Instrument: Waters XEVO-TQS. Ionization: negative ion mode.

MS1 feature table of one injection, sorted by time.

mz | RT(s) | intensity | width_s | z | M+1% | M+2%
480.259 | 665 | 1.7e6 | 53 | - | - | -
451.070 | 668 | 4.8e6 | 55 | - | - | -
451.518 | 668 | 3.8e6 | 169 | - | - | -
451.902 | 668 | 2.7e6 | 95 | - | - | -
311.390 | 668 | 1.9e6 | 47 | - | - | -
339.237 | 668 | 1.7e6 | 26 | - | - | -
397.170 | 668 | 1.5e6 | 29 | - | - | -
325.537 | 668 | 1.4e6 | 29 | - | - | -
576.020 | 668 | 1.4e6 | 47 | - | - | -
479.619 | 670 | 3.0e6 | 87 | - | - | -
266.641 | 670 | 1.7e6 | 69 | - | - | -
114.656 | 670 | 1.6e6 | 21 | - | - | -
114.784 | 670 | 1.5e6 | 24 | - | - | -
576.468 | 673 | 2.7e6 | 61 | - | - | -
480.067 | 673 | 2.4e6 | 92 | - | - | -
575.892 | 673 | 2.1e6 | 53 | - | - | -
267.089 | 673 | 2.0e6 | 21 | - | - | -
252.749 | 673 | 1.0e6 | 21 | - | - | -
479.747 | 676 | 3.8e6 | 11 | - | - | -
479.555 | 676 | 3.6e6 | 32 | - | - | -
479.683 | 676 | 3.3e6 | 84 | - | - | -
632.156 | 676 | 2.7e6 | 61 | - | - | -
116.704 | 676 | 2.0e6 | 18 | - | - | -
135.463 | 676 | 1.9e6 | 24 | - | - | -
449.661 | 678 | 6.2e6 | 126 | - | - | -
151.277 | 678 | 5.2e6 | 21 | - | - | -
265.425 | 678 | 2.3e6 | 37 | - | - | -
452.926 | 678 | 1.7e6 | 34 | - | - | -
118.497 | 681 | 2.8e6 | 63 | - | - | -
451.710 | 681 | 2.4e6 | 100 | - | - | -
452.158 | 681 | 2.3e6 | 113 | - | - | -
498.759 | 681 | 2.3e6 | 71 | - | - | -
199.165 | 681 | 2.1e6 | 32 | - | - | -
338.597 | 684 | 2.4e6 | 29 | - | - | -
425.016 | 684 | 1.9e6 | 40 | - | - | -
253.390 | 684 | 1.8e6 | 26 | - | - | -
480.195 | 684 | 1.8e6 | 126 | - | - | -
420.535 | 684 | 1.7e6 | 24 | - | - | -
220.868 | 684 | 1.7e6 | 21 | - | - | -
283.862 | 686 | 3.4e6 | 53 | - | - | -
477.635 | 686 | 3.2e6 | 142 | - | - | -
119.329 | 686 | 3.0e6 | 90 | - | - | -
632.540 | 686 | 2.6e6 | 26 | - | - | -
452.414 | 686 | 2.5e6 | 76 | - | - | -
421.432 | 686 | 2.2e6 | 63 | - | - | -
425.080 | 686 | 2.0e6 | 40 | - | - | -
632.284 | 686 | 2.0e6 | 103 | - | - | -
227.142 | 686 | 1.5e6 | 21 | - | - | -
324.961 | 689 | 3.5e6 | 45 | - | - | -
240.714 | 689 | 3.0e6 | 18 | - | - | -
292.761 | 689 | 2.6e6 | 76 | - | - | -
311.262 | 689 | 2.5e6 | 116 | - | - | -
95.256 | 692 | 6.4e6 | 137 | - | - | -
421.111 | 692 | 3.7e6 | 26 | - | - | -
498.439 | 692 | 3.1e6 | 47 | - | - | -
284.374 | 692 | 2.6e6 | 177 | - | - | -
253.005 | 692 | 2.3e6 | 63 | - | - | -
451.838 | 692 | 2.3e6 | 76 | - | - | -
198.845 | 692 | 2.0e6 | 21 | - | - | -
498.375 | 694 | 3.0e6 | 50 | - | - | -
240.778 | 694 | 3.0e6 | 42 | - | - | -
324.705 | 694 | 2.3e6 | 76 | - | - | -
241.098 | 694 | 2.0e6 | 18 | - | - | -
135.527 | 694 | 1.7e6 | 21 | - | - | -
241.290 | 694 | 1.7e6 | 26 | - | - | -
76.625 | 697 | 6.4e6 | 126 | - | - | -
118.753 | 697 | 5.4e6 | 90 | - | - | -
324.769 | 697 | 4.0e6 | 129 | - | - | -
478.659 | 699 | 6.4e6 | 111 | - | - | -
118.625 | 699 | 4.6e6 | 71 | - | - | -
478.851 | 699 | 3.7e6 | 103 | - | - | -
339.301 | 699 | 3.1e6 | 58 | - | - | -
179.511 | 699 | 2.4e6 | 24 | - | - | -
452.286 | 699 | 2.3e6 | 108 | - | - | -
241.930 | 699 | 2.3e6 | 21 | - | - | -
264.529 | 699 | 2.0e6 | 26 | - | - | -
157.295 | 699 | 1.9e6 | 103 | - | - | -
297.114 | 699 | 1.8e6 | 32 | - | - | -
421.047 | 702 | 2.7e6 | 182 | - | - | -
269.202 | 702 | 1.9e6 | 34 | - | - | -
176.950 | 702 | 1.7e6 | 45 | - | - | -
397.042 | 702 | 1.7e6 | 24 | - | - | -
205.055 | 702 | 1.7e6 | 26 | - | - | -
172.468 | 705 | 6.2e6 | 97 | - | - | -
114.976 | 705 | 1.8e6 | 98 | - | - | -
76.561 | 707 | 6.2e6 | 90 | - | - | -
76.497 | 707 | 5.2e6 | 69 | - | - | -
94.424 | 707 | 4.1e6 | 119 | - | - | -
310.941 | 707 | 3.6e6 | 113 | - | - | -
310.813 | 707 | 3.3e6 | 155 | - | - | -
310.749 | 707 | 3.1e6 | 111 | - | - | -
266.769 | 707 | 2.5e6 | 32 | - | - | -
77.201 | 710 | 4.8e6 | 55 | - | - | -
339.109 | 710 | 4.3e6 | 45 | - | - | -
311.070 | 710 | 4.1e6 | 71 | - | - | -
135.655 | 710 | 3.8e6 | 29 | - | - | -
339.237 | 710 | 3.7e6 | 95 | - | - | -
311.390 | 710 | 3.6e6 | 21 | - | - | -
479.875 | 710 | 2.9e6 | 24 | - | - | -
136.232 | 710 | 2.8e6 | 45 | - | - | -
452.094 | 710 | 2.2e6 | 103 | - | - | -
198.781 | 710 | 2.2e6 | 29 | - | - | -
256.975 | 710 | 2.0e6 | 24 | - | - | -
479.939 | 710 | 1.4e6 | 16 | - | - | -
265.297 | 713 | 3.6e6 | 111 | - | - | -
154.414 | 713 | 3.5e6 | 111 | - | - | -
311.454 | 713 | 3.0e6 | 34 | - | - | -
498.823 | 713 | 2.4e6 | 116 | - | - | -
421.304 | 713 | 2.4e6 | 82 | - | - | -
499.015 | 713 | 2.3e6 | 40 | - | - | -
399.091 | 713 | 2.2e6 | 34 | - | - | -
204.927 | 713 | 2.1e6 | 26 | - | - | -
241.354 | 713 | 1.4e6 | 24 | - | - | -
173.172 | 715 | 6.5e6 | 158 | - | - | -
118.689 | 715 | 6.2e6 | 18 | - | - | -
118.817 | 715 | 5.6e6 | 119 | - | - | -
119.201 | 715 | 4.9e6 | 98 | - | - | -
118.561 | 715 | 4.8e6 | 45 | - | - | -
310.877 | 715 | 3.6e6 | 42 | - | - | -
264.849 | 715 | 3.4e6 | 179 | - | - | -
420.855 | 715 | 2.4e6 | 58 | - | - | -
119.073 | 718 | 6.5e6 | 92 | - | - | -
265.169 | 718 | 4.1e6 | 66 | - | - | -
325.153 | 718 | 3.7e6 | 163 | - | - | -
255.950 | 718 | 3.7e6 | 103 | - | - | -
135.975 | 718 | 3.5e6 | 119 | - | - | -
265.233 | 718 | 3.4e6 | 90 | - | - | -
339.429 | 718 | 2.9e6 | 26 | - | - | -
179.639 | 718 | 2.6e6 | 108 | - | - | -
256.590 | 718 | 2.5e6 | 63 | - | - | -
269.010 | 718 | 1.9e6 | 40 | - | - | -
265.041 | 721 | 6.6e6 | 24 | - | - | -
324.897 | 721 | 5.8e6 | 34 | - | - | -
325.025 | 721 | 5.1e6 | 26 | - | - | -
265.105 | 721 | 4.6e6 | 21 | - | - | -
325.281 | 721 | 4.1e6 | 108 | - | - | -
264.913 | 721 | 4.0e6 | 63 | - | - | -
421.176 | 721 | 3.4e6 | 40 | - | - | -
324.705 | 721 | 3.3e6 | 29 | - | - | -
255.886 | 721 | 2.9e6 | 103 | - | - | -
293.081 | 721 | 2.8e6 | 90 | - | - | -
180.279 | 721 | 2.8e6 | 129 | - | - | -
498.503 | 721 | 2.5e6 | 61 | - | - | -
117.025 | 721 | 2.4e6 | 42 | - | - | -
420.727 | 723 | 4.5e6 | 16 | - | - | -
264.721 | 723 | 3.6e6 | 142 | - | - | -
311.326 | 723 | 3.4e6 | 145 | - | - | -
325.473 | 723 | 2.3e6 | 66 | - | - | -
499.079 | 723 | 2.1e6 | 37 | - | - | -
324.513 | 723 | 1.8e6 | 24 | - | - | -
227.270 | 723 | 1.6e6 | 45 | - | - | -
173.236 | 726 | 6.4e6 | 53 | - | - | -
196.732 | 726 | 4.0e6 | 116 | - | - | -
77.265 | 726 | 3.6e6 | 71 | - | - | -
284.438 | 726 | 2.4e6 | 24 | - | - | -
264.593 | 726 | 2.0e6 | 53 | - | - | -
313.118 | 726 | 2.0e6 | 21 | - | - | -
424.952 | 726 | 1.9e6 | 18 | - | - | -
269.138 | 726 | 1.6e6 | 47 | - | - | -
197.052 | 728 | 5.4e6 | 74 | - | - | -
156.975 | 728 | 5.4e6 | 26 | - | - | -
156.719 | 728 | 4.8e6 | 116 | - | - | -
179.767 | 728 | 4.7e6 | 13 | - | - | -
196.796 | 728 | 4.6e6 | 105 | - | - | -
325.089 | 728 | 4.4e6 | 42 | - | - | -
196.988 | 728 | 4.1e6 | 108 | - | - | -
338.789 | 728 | 3.8e6 | 87 | - | - | -
310.685 | 728 | 3.7e6 | 40 | - | - | -
156.527 | 728 | 3.5e6 | 42 | - | - | -
173.300 | 728 | 3.4e6 | 111 | - | - | -
284.054 | 728 | 3.4e6 | 179 | - | - | -
292.825 | 728 | 2.9e6 | 111 | - | - | -
324.641 | 728 | 2.9e6 | 16 | - | - | -
293.273 | 728 | 2.8e6 | 87 | - | - | -
204.863 | 728 | 2.1e6 | 61 | - | - | -
296.986 | 728 | 1.8e6 | 21 | - | - | -
269.330 | 728 | 1.8e6 | 21 | - | - | -
498.951 | 731 | 3.1e6 | 71 | - | - | -
421.304 | 731 | 1.9e6 | 16 | - | - | -
398.835 | 731 | 1.7e6 | 16 | - | - | -
196.476 | 734 | 3.4e6 | 105 | - | - | -
264.657 | 734 | 3.1e6 | 155 | - | - | -
240.842 | 734 | 2.9e6 | 42 | - | - | -
198.909 | 734 | 2.7e6 | 66 | - | - | -
199.037 | 734 | 2.4e6 | 79 | - | - | -
452.286 | 734 | 2.4e6 | 21 | - | - | -
451.646 | 734 | 2.3e6 | 45 | - | - | -
280.981 | 734 | 2.1e6 | 50 | - | - | -
173.364 | 734 | 1.9e6 | 29 | - | - | -
425.208 | 734 | 1.6e6 | 16 | - | - | -
136.040 | 736 | 4.4e6 | 63 | - | - | -
135.591 | 736 | 3.9e6 | 105 | - | - | -
179.511 | 736 | 3.7e6 | 16 | - | - | -
240.906 | 736 | 2.9e6 | 95 | - | - | -
498.887 | 736 | 2.7e6 | 34 | - | - | -
268.882 | 736 | 2.6e6 | 18 | - | - | -
179.959 | 736 | 2.6e6 | 21 | - | - | -
252.813 | 736 | 2.5e6 | 18 | - | - | -
116.961 | 736 | 2.3e6 | 34 | - | - | -
172.340 | 736 | 2.3e6 | 29 | - | - | -
220.804 | 736 | 2.1e6 | 34 | - | - | -
176.822 | 736 | 1.9e6 | 32 | - | - | -
220.612 | 736 | 1.7e6 | 24 | - | - | -
398.963 | 736 | 1.6e6 | 26 | - | - | -
119.137 | 739 | 6.4e6 | 90 | - | - | -
154.990 | 739 | 5.9e6 | 63 | - | - | -
197.116 | 739 | 5.8e6 | 103 | - | - | -
154.862 | 739 | 5.5e6 | 126 | - | - | -
155.182 | 739 | 4.9e6 | 76 | - | - | -
155.246 | 739 | 3.9e6 | 92 | - | - | -
292.953 | 739 | 3.3e6 | 140 | - | - | -
220.740 | 739 | 3.0e6 | 53 | - | - | -
179.703 | 739 | 2.9e6 | 50 | - | - | -
338.981 | 739 | 2.8e6 | 119 | - | - | -
338.725 | 739 | 2.7e6 | 98 | - | - | -
221.060 | 739 | 2.3e6 | 21 | - | - | -
311.390 | 739 | 2.1e6 | 26 | - | - | -
310.557 | 739 | 1.7e6 | 21 | - | - | -
254.542 | 742 | 3.7e6 | 34 | - | - | -
282.582 | 742 | 3.0e6 | 126 | - | - | -
293.145 | 742 | 2.9e6 | 76 | - | - | -
265.361 | 742 | 2.7e6 | 71 | - | - | -
420.663 | 742 | 2.5e6 | 121 | - | - | -
451.838 | 742 | 2.2e6 | 34 | - | - | -
576.660 | 742 | 1.7e6 | 24 | - | - | -
172.532 | 744 | 5.4e6 | 119 | - | - | -
119.265 | 744 | 4.4e6 | 92 | - | - | -
324.833 | 744 | 4.4e6 | 142 | - | - | -
135.719 | 744 | 4.2e6 | 66 | - | - | -
136.168 | 744 | 3.7e6 | 179 | - | - | -
283.670 | 744 | 3.7e6 | 161 | - | - | -
293.017 | 744 | 3.0e6 | 155 | - | - | -
220.932 | 744 | 2.6e6 | 53 | - | - | -
146.923 | 744 | 2.2e6 | 40 | - | - | -
115.040 | 744 | 1.7e6 | 21 | - | - | -
155.118 | 747 | 5.1e6 | 97 | - | - | -
95.320 | 747 | 4.6e6 | 87 | - | - | -
325.217 | 747 | 3.8e6 | 119 | - | - | -
154.478 | 747 | 3.8e6 | 142 | - | - | -
311.198 | 747 | 3.6e6 | 69 | - | - | -
420.983 | 747 | 3.5e6 | 240 | - | - | -
498.439 | 747 | 2.7e6 | 26 | - | - | -
296.922 | 747 | 2.6e6 | 21 | - | - | -
324.641 | 747 | 2.4e6 | 69 | - | - | -
296.794 | 747 | 2.2e6 | 45 | - | - | -
267.089 | 747 | 2.2e6 | 16 | - | - | -
176.886 | 747 | 2.1e6 | 50 | - | - | -
196.668 | 750 | 4.2e6 | 92 | - | - | -
76.433 | 750 | 3.6e6 | 137 | - | - | -
157.295 | 750 | 3.3e6 | 29 | - | - | -
197.244 | 750 | 3.2e6 | 95 | - | - | -
185.080 | 750 | 2.6e6 | 34 | - | - | -
399.091 | 750 | 2.5e6 | 16 | - | - | -
632.348 | 750 | 2.0e6 | 29 | - | - | -
204.671 | 750 | 2.0e6 | 11 | - | - | -
118.497 | 750 | 1.9e6 | 18 | - | - | -
292.697 | 752 | 3.2e6 | 37 | - | - | -
117.025 | 752 | 3.0e6 | 24 | - | - | -
135.527 | 752 | 2.5e6 | 58 | - | - | -
197.308 | 752 | 2.4e6 | 79 | - | - | -
146.987 | 752 | 2.3e6 | 21 | - | - | -
116.897 | 752 | 2.2e6 | 24 | - | - | -
281.045 | 752 | 2.2e6 | 11 | - | - | -
424.888 | 752 | 2.2e6 | 97 | - | - | -
205.119 | 752 | 2.2e6 | 11 | - | - | -
199.293 | 752 | 1.9e6 | 29 | - | - | -
93.016 | 752 | 1.9e6 | 21 | - | - | -
198.845 | 755 | 4.2e6 | 21 | - | - | -
179.895 | 755 | 3.6e6 | 45 | - | - | -
420.919 | 755 | 3.6e6 | 32 | - | - | -
196.540 | 755 | 3.2e6 | 76 | - | - | -
240.970 | 755 | 3.0e6 | 58 | - | - | -
293.209 | 755 | 2.8e6 | 82 | - | - | -
226.886 | 755 | 2.4e6 | 21 | - | - | -
576.148 | 755 | 2.2e6 | 45 | - | - | -
205.055 | 755 | 2.2e6 | 26 | - | - | -
204.991 | 755 | 1.7e6 | 34 | - | - | -
420.791 | 757 | 3.7e6 | 119 | - | - | -
232.583 | 757 | 2.7e6 | 18 | - | - | -
241.930 | 757 | 2.4e6 | 32 | - | - | -
398.771 | 757 | 2.1e6 | 61 | - | - | -
270.931 | 757 | 1.9e6 | 21 | - | - | -
176.502 | 757 | 1.7e6 | 26 | - | - | -
454.334 | 757 | 1.7e6 | 16 | - | - | -
135.847 | 760 | 4.4e6 | 79 | - | - | -
197.180 | 760 | 3.2e6 | 161 | - | - | -
498.823 | 760 | 3.0e6 | 34 | - | - | -
233.031 | 760 | 2.2e6 | 55 | - | - | -
232.647 | 760 | 2.2e6 | 32 | - | - | -
254.414 | 760 | 2.0e6 | 26 | - | - | -
198.717 | 760 | 2.0e6 | 34 | - | - | -
146.859 | 760 | 1.6e6 | 29 | - | - | -
227.270 | 760 | 1.5e6 | 21 | - | - | -
220.996 | 763 | 3.5e6 | 58 | - | - | -
396.914 | 763 | 3.2e6 | 32 | - | - | -
498.951 | 763 | 2.6e6 | 47 | - | - | -
499.015 | 763 | 2.4e6 | 18 | - | - | -
278.869 | 763 | 1.5e6 | 29 | - | - | -
154.798 | 765 | 6.2e6 | 87 | - | - | -
154.542 | 765 | 4.3e6 | 74 | - | - | -
196.604 | 765 | 4.1e6 | 116 | - | - | -
325.409 | 765 | 3.5e6 | 108 | - | - | -
451.582 | 765 | 2.4e6 | 26 | - | - | -
199.165 | 765 | 2.2e6 | 40 | - | - | -
269.010 | 765 | 2.2e6 | 21 | - | - | -
198.781 | 765 | 2.1e6 | 45 | - | - | -
367.532 | 765 | 1.8e6 | 21 | - | - | -
154.670 | 768 | 5.5e6 | 58 | - | - | -
157.231 | 768 | 3.8e6 | 90 | - | - | -
339.365 | 768 | 3.2e6 | 92 | - | - | -
256.526 | 768 | 2.7e6 | 145 | - | - | -
256.847 | 768 | 2.2e6 | 37 | - | - | -
324.577 | 768 | 1.8e6 | 16 | - | - | -
241.994 | 768 | 1.7e6 | 21 | - | - | -
398.835 | 768 | 1.5e6 | 32 | - | - | -
154.606 | 771 | 5.0e6 | 105 | - | - | -
256.398 | 771 | 3.6e6 | 198 | - | - | -
339.045 | 771 | 3.6e6 | 58 | - | - | -
198.973 | 771 | 3.1e6 | 66 | - | - | -
252.941 | 771 | 2.9e6 | 55 | - | - | -
174.773 | 771 | 2.7e6 | 21 | - | - | -
252.877 | 771 | 1.6e6 | 18 | - | - | -
156.591 | 773 | 3.9e6 | 82 | - | - | -
283.734 | 773 | 3.4e6 | 169 | - | - | -
338.853 | 773 | 3.2e6 | 158 | - | - | -
179.703 | 773 | 2.6e6 | 16 | - | - | -
338.597 | 773 | 2.6e6 | 61 | - | - | -
227.206 | 773 | 1.6e6 | 29 | - | - | -
296.730 | 773 | 1.5e6 | 21 | - | - | -
368.940 | 773 | 1.5e6 | 13 | - | - | -
280.789 | 776 | 1.9e6 | 18 | - | - | -
296.858 | 778 | 3.4e6 | 74 | - | - | -
172.340 | 778 | 2.4e6 | 26 | - | - | -
253.197 | 778 | 2.3e6 | 21 | - | - | -
276.884 | 778 | 2.0e6 | 29 | - | - | -
292.825 | 778 | 2.0e6 | 18 | - | - | -
268.690 | 778 | 2.0e6 | 29 | - | - | -
310.621 | 778 | 2.0e6 | 32 | - | - | -
498.311 | 778 | 1.8e6 | 16 | - | - | -
420.599 | 781 | 2.2e6 | 32 | - | - | -
253.069 | 781 | 2.1e6 | 79 | - | - | -
196.860 | 784 | 4.6e6 | 124 | - | - | -
284.118 | 784 | 3.5e6 | 190 | - | - | -
324.705 | 784 | 2.8e6 | 55 | - | - | -
176.566 | 784 | 2.3e6 | 37 | - | - | -
296.922 | 784 | 2.1e6 | 18 | - | - | -
281.237 | 784 | 1.9e6 | 29 | - | - | -
232.967 | 786 | 2.8e6 | 42 | - | - | -
232.839 | 786 | 2.7e6 | 40 | - | - | -
298.714 | 786 | 2.5e6 | 16 | - | - | -
119.329 | 786 | 2.5e6 | 37 | - | - | -
296.986 | 786 | 2.5e6 | 63 | - | - | -
420.855 | 786 | 2.3e6 | 95 | - | - | -
232.583 | 786 | 1.9e6 | 18 | - | - | -
292.889 | 786 | 1.8e6 | 18 | - | - | -
199.101 | 789 | 2.4e6 | 47 | - | - | -
298.906 | 789 | 2.2e6 | 18 | - | - | -
280.917 | 789 | 2.1e6 | 13 | - | - | -
284.566 | 789 | 1.8e6 | 16 | - | - | -
157.295 | 789 | 1.7e6 | 16 | - | - | -
157.103 | 792 | 4.5e6 | 111 | - | - | -
117.025 | 792 | 4.2e6 | 16 | - | - | -
221.060 | 792 | 2.8e6 | 11 | - | - | -
147.179 | 792 | 2.1e6 | 24 | - | - | -
420.727 | 792 | 2.0e6 | 37 | - | - | -
114.848 | 792 | 1.8e6 | 24 | - | - | -
179.831 | 794 | 3.5e6 | 100 | - | - | -
255.822 | 794 | 3.2e6 | 116 | - | - | -
176.822 | 794 | 3.0e6 | 63 | - | - | -
256.590 | 794 | 2.5e6 | 29 | - | - | -
452.926 | 794 | 2.3e6 | 29 | - | - | -
177.206 | 794 | 2.3e6 | 18 | - | - | -
426.233 | 794 | 2.0e6 | 26 | - | - | -
277.140 | 794 | 1.6e6 | 18 | - | - | -
252.749 | 797 | 2.5e6 | 61 | - | - | -
498.567 | 797 | 2.5e6 | 87 | - | - | -
176.950 | 797 | 2.4e6 | 69 | - | - | -
177.014 | 797 | 2.2e6 | 84 | - | - | -
293.081 | 797 | 2.1e6 | 21 | - | - | -
396.850 | 797 | 2.1e6 | 24 | - | - | -
281.045 | 797 | 1.7e6 | 32 | - | - | -
324.577 | 797 | 1.5e6 | 18 | - | - | -
256.718 | 800 | 3.0e6 | 105 | - | - | -
135.527 | 800 | 2.4e6 | 26 | - | - | -
338.661 | 800 | 2.4e6 | 24 | - | - | -
292.697 | 800 | 2.2e6 | 45 | - | - | -
175.221 | 800 | 2.1e6 | 34 | - | - | -
398.643 | 800 | 2.1e6 | 26 | - | - | -
177.078 | 800 | 2.1e6 | 21 | - | - | -
253.326 | 800 | 1.8e6 | 21 | - | - | -
339.173 | 802 | 3.0e6 | 148 | - | - | -
220.868 | 802 | 2.4e6 | 18 | - | - | -
282.582 | 802 | 2.3e6 | 24 | - | - | -
180.343 | 802 | 2.2e6 | 37 | - | - | -
398.707 | 802 | 2.2e6 | 42 | - | - | -
353.192 | 802 | 1.9e6 | 18 | - | - | -
257.167 | 805 | 2.4e6 | 18 | - | - | -
336.868 | 807 | 3.3e6 | 29 | - | - | -
311.262 | 807 | 2.6e6 | 18 | - | - | -
232.711 | 807 | 2.1e6 | 34 | - | - | -
